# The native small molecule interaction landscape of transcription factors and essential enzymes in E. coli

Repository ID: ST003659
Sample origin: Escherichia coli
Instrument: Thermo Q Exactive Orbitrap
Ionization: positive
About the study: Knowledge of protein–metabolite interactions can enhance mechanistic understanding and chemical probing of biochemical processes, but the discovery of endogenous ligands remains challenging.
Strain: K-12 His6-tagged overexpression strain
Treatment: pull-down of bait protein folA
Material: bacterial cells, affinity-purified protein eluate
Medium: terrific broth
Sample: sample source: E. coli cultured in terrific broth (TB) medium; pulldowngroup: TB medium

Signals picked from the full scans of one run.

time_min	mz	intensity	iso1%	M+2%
7.42	974.614	1.4e5	-	-
7.42	258.216	1.3e5	-	-
7.44	255.219	1.6e5	-	-
7.44	516.315	1.3e5	-	-
7.44	877.775	1.2e5	-	-
7.44	362.133	1.1e5	-	-
7.46	203.243	1.9e5	-	-
7.50	234.085	1.4e5	-	-
7.52	123.091	1.3e5	-	-
7.52	118.078	9.4e4	-	-
7.54	466.295	2.2e5	-	-
7.54	164.143	1.2e5	-	-
7.54	241.230	8.5e4	-	-
7.56	146.153	2.0e5	-	-
7.56	541.438	1.8e5	-	-
7.58	567.415	1.5e5	-	-
7.58	424.265	1.0e5	-	-
7.64	660.494	1.5e5	-	-
7.64	118.259	1.3e5	-	-
7.68	597.425	1.9e5	-	-
7.70	353.207	1.8e5	-	-
7.70	1067.410	1.0e5	-	-
7.74	1184.693	1.6e5	-	-
7.74	1067.353	1.4e5	-	-
7.74	141.102	1.3e5	-	-
7.76	234.085	1.2e5	-	-
7.76	329.245	1.1e5	-	-
7.78	1228.719	1.6e5	-	-
7.78	1066.632	1.6e5	-	-
7.80	1273.751	1.6e5	-	-
7.81	1110.657	2.1e5	-	-
7.81	1154.684	1.9e5	-	-
7.81	468.330	1.9e5	-	-
7.81	548.416	1.7e5	-	-
7.81	118.161	1.5e5	-	-
7.81	1449.870	1.1e5	-	-
7.83	764.541	1.7e5	-	-
7.83	164.143	1.2e5	-	-
7.83	425.376	1.1e5	-	-
7.85	141.102	1.5e5	-	-
7.85	1214.704	1.4e5	-	-
7.87	118.259	1.3e5	-	-
7.87	1242.736	1.3e5	-	-
7.87	240.222	1.2e5	-	-
7.89	292.274	2.3e5	-	-
7.89	808.568	2.2e5	-	-
7.89	118.168	9.0e4	-	-
7.97	896.621	1.4e5	-	-
7.97	155.154	1.3e5	-	-
7.99	1114.779	2.1e5	-	-
7.99	880.627	2.1e5	-	-
7.99	837.604	1.8e5	-	-
8.01	924.652	1.7e5	-	-
8.01	1087.750	1.6e5	-	-
8.01	315.230	1.4e5	-	-
8.01	118.259	1.3e5	-	-
8.07	706.501	2.4e5	-	-
8.09	503.386	1.6e5	-	-
8.11	900.594	1.6e5	-	-
8.11	121.130	1.1e5	-	-
8.13	146.154	2.0e5	-	-
8.13	658.393	1.8e5	-	-
8.15	425.376	9.9e4	-	-
8.17	180.101	1.7e5	-	-
8.17	152.070	1.6e5	-	-
8.17	118.093	1.6e5	-	-
8.17	105.138	1.2e5	-	-
8.19	277.248	1.9e5	-	-
8.19	674.514	1.9e5	-	-
8.19	534.400	1.7e5	-	-
8.19	186.221	1.2e5	-	-
8.19	118.082	1.1e5	-	-
8.21	333.204	1.5e5	-	-
8.21	182.190	1.4e5	-	-
8.23	329.246	1.4e5	-	-
8.23	315.230	1.4e5	-	-
8.23	1377.017	1.0e5	-	-
8.25	968.684	2.0e5	-	-
8.25	625.553	1.8e5	-	-
8.25	117.986	1.6e5	-	-
8.27	405.277	1.8e5	-	-
8.27	390.285	1.3e5	-	-
8.29	255.219	2.3e5	-	-
8.29	503.400	2.0e5	-	-
8.29	141.102	1.7e5	-	-
8.31	353.207	1.9e5	-	-
8.31	518.406	1.5e5	-	-
8.39	1250.882	2.2e5	-	-
8.39	897.667	1.8e5	-	-
8.41	987.611	2.4e5	-	-
8.56	1397.945	2.1e5	-	-
8.60	118.020	2.4e5	-	-
8.76	450.319	2.3e5	-	-
8.97	546.436	2.2e5	-	-
9.24	1216.903	2.2e5	-	-
9.58	181.105	1.8e5	-	-
9.64	307.258	2.3e5	-	-
9.64	120.132	1.7e5	-	-
9.76	121.130	1.7e5	-	-
9.80	487.404	2.0e5	-	-
9.89	121.130	2.2e5	-	-
